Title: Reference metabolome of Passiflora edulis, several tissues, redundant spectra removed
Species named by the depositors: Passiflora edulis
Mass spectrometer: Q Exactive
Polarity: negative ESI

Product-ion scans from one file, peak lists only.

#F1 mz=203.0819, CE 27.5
{"mass": [59.013, 72.008, 74.023, 116.049, 117.053, 142.065, 159.092, 186.055, 203.082],
 "h": [6, 29, 39, 100, 6, 31, 15, 6, 49]}

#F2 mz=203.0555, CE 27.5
{"mass": [59.013, 71.013],
 "h": [100, 6]}

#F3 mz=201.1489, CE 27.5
{"mass": [59.013, 61.987, 65.013, 87.044, 99.925, 116.927, 132.056, 139.112, 141.936, 155.143, 159.014, 164.836, 173.060, 174.066, 175.062, 183.138, 201.149],
 "h": [43, 5, 2, 6, 2, 6, 3, 5, 3, 6, 2, 5, 2, 3, 2, 2, 100]}

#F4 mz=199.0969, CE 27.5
{"mass": [137.096, 155.107, 156.110, 199.097],
 "h": [6, 100, 8, 8]}

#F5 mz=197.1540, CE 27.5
{"mass": [57.033, 81.033, 83.049, 95.049, 97.065, 111.080, 123.008, 153.127, 160.841, 162.838, 163.112, 165.128, 166.131, 166.997, 182.021],
 "h": [4, 5, 12, 5, 29, 23, 9, 6, 10, 23, 10, 100, 9, 6, 14]}

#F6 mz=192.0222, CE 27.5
{"mass": [57.033, 85.028, 86.031, 87.007, 88.011, 89.012, 111.008, 112.011, 113.012, 130.022, 192.022],
 "h": [5, 18, 21, 35, 28, 4, 35, 100, 9, 7, 14]}

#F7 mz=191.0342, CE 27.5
{"mass": [85.028, 87.007, 111.008, 121.028, 122.032, 147.044, 191.035],
 "h": [14, 10, 17, 100, 5, 6, 8]}

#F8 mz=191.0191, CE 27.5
{"mass": [57.033, 59.013, 71.013, 85.028, 87.008, 93.033, 111.008, 127.039, 176.011, 191.019],
 "h": [13, 8, 5, 100, 10, 6, 12, 4, 6, 8]}

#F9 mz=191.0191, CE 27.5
{"mass": [57.033, 59.013, 71.013, 85.028, 87.008, 93.033, 111.008, 112.011, 127.039, 129.018, 176.011, 191.020],
 "h": [11, 8, 6, 85, 54, 8, 100, 5, 5, 8, 8, 14]}

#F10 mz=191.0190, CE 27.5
{"mass": [57.033, 59.012, 71.013, 85.028, 87.008, 111.008, 112.987, 191.019],
 "h": [16, 9, 11, 100, 19, 26, 11, 9]}

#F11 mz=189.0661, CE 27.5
{"mass": [55.018, 65.997, 68.997, 117.034, 120.045, 121.029, 131.049, 133.029, 133.065, 134.068, 135.044, 143.049, 144.044, 146.060, 159.044, 161.023, 161.060, 162.055],
 "h": [11, 10, 5, 5, 5, 8, 29, 11, 100, 5, 13, 6, 5, 7, 18, 18, 62, 11]}

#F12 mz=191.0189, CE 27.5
{"mass": [57.033, 59.013, 71.012, 72.992, 83.013, 85.028, 87.007, 93.033, 111.008, 112.987, 129.018, 191.019],
 "h": [17, 15, 17, 4, 5, 100, 37, 5, 49, 23, 5, 10]}

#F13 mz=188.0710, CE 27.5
{"mass": [96.008, 97.016, 145.065, 188.071],
 "h": [44, 15, 13, 100]}

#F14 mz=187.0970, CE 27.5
{"mass": [97.065, 123.081, 125.096, 126.100, 187.097],
 "h": [13, 6, 100, 7, 37]}

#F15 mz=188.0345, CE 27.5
{"mass": [144.044, 145.048],
 "h": [100, 7]}

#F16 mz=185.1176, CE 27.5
{"mass": [59.012, 71.012, 71.049, 115.039, 116.042, 167.107, 185.118],
 "h": [31, 4, 5, 79, 4, 12, 100]}

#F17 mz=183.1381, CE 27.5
{"mass": [59.012, 61.987, 69.033, 83.049, 97.028, 111.044, 112.039, 121.065, 124.016, 124.039, 139.039, 139.075, 139.112, 140.071, 156.056, 157.050, 168.005, 183.138],
 "h": [3, 2, 2, 2, 2, 2, 2, 3, 2, 2, 2, 2, 2, 3, 2, 4, 5, 100]}

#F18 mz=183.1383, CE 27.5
{"mass": [59.013, 61.987, 65.013, 69.033, 97.028, 111.008, 111.044, 112.039, 124.016, 124.039, 139.039, 139.112, 140.071, 152.982, 156.055, 157.051, 168.006, 183.138],
 "h": [2, 3, 2, 2, 2, 2, 2, 2, 3, 3, 2, 2, 2, 2, 3, 4, 3, 100]}

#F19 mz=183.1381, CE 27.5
{"mass": [57.033, 59.012, 65.013, 71.012, 83.049, 111.007, 112.039, 121.065, 140.071, 142.040, 143.048, 152.982, 156.056, 157.051, 168.006, 183.138],
 "h": [1, 1, 1, 1, 1, 1, 1, 1, 1, 1, 1, 1, 1, 1, 1, 100]}

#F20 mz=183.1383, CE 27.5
{"mass": [57.033, 59.012, 65.013, 95.049, 97.028, 111.008, 111.044, 112.039, 121.065, 124.016, 139.076, 142.040, 143.048, 152.982, 156.056, 157.051, 168.005, 183.138],
 "h": [1, 2, 2, 1, 1, 1, 1, 1, 2, 2, 1, 1, 1, 2, 3, 5, 3, 100]}

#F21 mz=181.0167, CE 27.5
{"mass": [96.959, 181.017],
 "h": [100, 33]}

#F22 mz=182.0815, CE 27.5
{"mass": [58.028, 70.028, 72.008, 140.071, 141.074, 182.081],
 "h": [16, 4, 5, 100, 7, 24]}

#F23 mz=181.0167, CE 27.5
{"mass": [96.959, 181.017],
 "h": [100, 52]}

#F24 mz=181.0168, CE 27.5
{"mass": [96.959, 181.017],
 "h": [100, 43]}

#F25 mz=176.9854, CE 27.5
{"mass": [96.959, 176.985],
 "h": [100, 5]}

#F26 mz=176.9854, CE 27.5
{"mass": [96.959, 176.985],
 "h": [100, 5]}

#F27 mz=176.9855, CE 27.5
{"mass": [96.959, 176.985],
 "h": [100, 6]}

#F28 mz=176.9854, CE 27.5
{"mass": [96.959, 176.985],
 "h": [100, 7]}

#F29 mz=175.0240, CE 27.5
{"mass": [59.013, 71.013, 72.992, 87.007, 112.987, 115.003, 175.024],
 "h": [29, 38, 4, 97, 4, 100, 11]}

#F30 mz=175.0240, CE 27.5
{"mass": [59.012, 71.012, 87.007, 115.003, 175.024],
 "h": [17, 31, 44, 100, 27]}

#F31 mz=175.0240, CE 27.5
{"mass": [59.012, 71.012, 87.007, 115.003, 175.024],
 "h": [22, 33, 75, 100, 25]}

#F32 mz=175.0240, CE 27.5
{"mass": [59.012, 71.013, 73.028, 87.007, 115.003, 175.024],
 "h": [26, 36, 4, 90, 100, 23]}

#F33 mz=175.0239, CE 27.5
{"mass": [59.012, 71.013, 72.992, 87.007, 115.003, 175.024],
 "h": [27, 37, 4, 100, 93, 26]}

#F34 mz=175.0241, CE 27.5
{"mass": [59.013, 71.013, 72.992, 87.008, 115.003, 175.024],
 "h": [28, 39, 5, 94, 100, 23]}

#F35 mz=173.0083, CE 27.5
{"mass": [57.033, 67.018, 71.013, 73.028, 85.028, 93.033, 111.008, 112.011],
 "h": [9, 14, 5, 5, 10, 18, 100, 5]}

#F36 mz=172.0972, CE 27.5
{"mass": [67.018, 73.028, 93.033, 111.044, 130.086, 131.090, 172.097],
 "h": [12, 5, 49, 6, 100, 5, 8]}

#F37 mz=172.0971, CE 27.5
{"mass": [67.018, 69.033, 71.012, 73.028, 83.049, 93.033, 99.008, 99.044, 111.044, 130.086, 137.023, 172.097],
 "h": [19, 4, 7, 11, 5, 100, 5, 4, 16, 72, 5, 12]}

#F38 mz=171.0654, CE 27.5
{"mass": [59.013, 65.013, 109.065, 127.075, 128.079, 130.086, 171.067],
 "h": [7, 4, 11, 100, 6, 4, 10]}

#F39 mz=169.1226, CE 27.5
{"mass": [69.033, 97.028, 110.023, 125.023, 126.027, 142.040, 169.123],
 "h": [9, 9, 4, 100, 6, 8, 88]}

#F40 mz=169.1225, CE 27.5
{"mass": [69.033, 97.028, 125.023, 126.027, 142.040, 169.123],
 "h": [6, 7, 89, 5, 5, 100]}

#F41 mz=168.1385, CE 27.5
{"mass": [58.028, 125.023, 168.138],
 "h": [100, 19, 7]}

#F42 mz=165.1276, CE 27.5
{"mass": [57.033, 59.013, 71.012, 77.038, 92.997, 93.033, 97.065, 109.028, 111.080, 119.049, 121.028, 122.032, 123.045, 137.023, 147.044, 150.031, 165.128],
 "h": [14, 5, 5, 4, 6, 11, 5, 7, 15, 5, 100, 6, 5, 10, 5, 10, 45]}

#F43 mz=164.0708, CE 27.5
{"mass": [72.008, 147.044, 148.048, 164.071],
 "h": [41, 100, 8, 49]}

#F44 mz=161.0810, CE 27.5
{"mass": [57.033, 59.012, 71.012, 71.049, 72.992, 73.028, 81.033, 83.013, 85.028, 87.007, 87.044, 89.023, 99.044, 115.039, 115.075, 117.055, 131.034, 161.081],
 "h": [14, 58, 73, 27, 12, 28, 16, 23, 100, 9, 17, 18, 73, 38, 10, 32, 41, 67]}

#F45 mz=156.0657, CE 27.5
{"mass": [114.055, 115.058, 127.003, 156.066],
 "h": [100, 5, 6, 6]}

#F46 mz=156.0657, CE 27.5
{"mass": [114.055, 115.058, 127.003, 156.065],
 "h": [100, 5, 7, 6]}

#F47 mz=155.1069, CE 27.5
{"mass": [57.033, 59.012, 83.013, 83.049, 93.033, 111.044, 114.055, 137.096, 155.107],
 "h": [1, 1, 1, 1, 2, 1, 2, 1, 100]}

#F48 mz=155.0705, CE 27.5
{"mass": [93.033, 109.065, 110.068, 114.055, 155.070],
 "h": [4, 100, 7, 5, 84]}

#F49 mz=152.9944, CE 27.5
{"mass": [78.958, 96.968, 108.020, 109.028, 110.032, 152.995],
 "h": [66, 6, 8, 100, 5, 49]}

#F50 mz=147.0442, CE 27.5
{"mass": [57.033, 59.012, 65.013, 65.997, 71.012, 72.992, 75.007, 85.028, 87.007, 90.008, 92.024, 105.045, 106.040, 118.040, 119.049, 120.019, 121.040, 147.044],
 "h": [12, 30, 52, 23, 24, 10, 25, 22, 11, 16, 14, 23, 30, 11, 23, 21, 20, 100]}

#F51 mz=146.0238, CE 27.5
{"mass": [68.997, 76.018, 90.034, 101.038, 118.029, 119.032, 119.049, 146.024],
 "h": [5, 5, 12, 7, 100, 7, 25, 62]}

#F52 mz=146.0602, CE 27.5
{"mass": [59.012, 65.013, 71.012, 75.008, 76.018, 90.034, 118.029, 119.024, 119.032, 131.037, 144.045, 146.060],
 "h": [5, 5, 7, 4, 4, 18, 100, 7, 6, 68, 26, 94]}

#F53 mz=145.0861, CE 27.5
{"mass": [65.013, 65.997, 77.013, 99.080, 100.084, 117.034, 118.029, 118.040, 119.024, 145.086],
 "h": [9, 5, 7, 100, 6, 5, 4, 20, 10, 37]}

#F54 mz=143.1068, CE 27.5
{"mass": [53.002, 59.012, 61.987, 69.033, 71.012, 73.028, 81.033, 85.028, 87.008, 87.044, 96.992, 97.028, 99.044, 112.987, 124.987, 125.023, 140.982, 143.107],
 "h": [5, 7, 5, 8, 28, 6, 9, 15, 8, 11, 8, 7, 5, 8, 19, 11, 4, 100]}

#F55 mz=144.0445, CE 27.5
{"mass": [59.013, 71.013, 73.028, 81.033, 83.049, 99.044, 99.080, 101.060, 102.034, 116.049, 117.033, 144.044],
 "h": [1, 1, 1, 1, 1, 1, 1, 1, 1, 1, 1, 100]}

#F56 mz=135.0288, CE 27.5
{"mass": [59.012, 71.012, 72.992, 75.007, 85.028, 89.023, 107.049, 135.029],
 "h": [8, 5, 17, 100, 4, 5, 4, 22]}

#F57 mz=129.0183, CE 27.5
{"mass": [71.012, 85.028, 88.039, 101.023, 129.018],
 "h": [5, 100, 42, 4, 10]}

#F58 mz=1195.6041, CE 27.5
{"mass": [133.028, 175.003, 299.056, 309.040, 310.044, 327.051, 357.061, 413.088, 414.091, 431.098, 473.109],
 "h": [12, 9, 8, 100, 7, 14, 4, 92, 6, 14, 24]}

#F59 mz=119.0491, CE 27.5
{"mass": [50.002, 59.012, 64.018, 65.013, 65.997, 68.013, 71.012, 73.028, 77.013, 79.029, 91.029, 92.013, 92.024, 93.008, 93.033, 101.923, 104.024, 119.049],
 "h": [5, 4, 2, 15, 12, 5, 2, 1, 5, 2, 8, 9, 4, 6, 5, 3, 1, 100]}

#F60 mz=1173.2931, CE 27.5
{"mass": [297.076, 311.056, 325.071, 339.050, 353.066, 365.067, 369.061, 383.077, 395.078, 399.072, 413.087, 429.082, 459.091, 473.108, 579.135, 580.139, 593.151, 594.155],
 "h": [16, 5, 8, 5, 50, 4, 19, 27, 5, 19, 4, 6, 6, 12, 46, 5, 100, 11]}
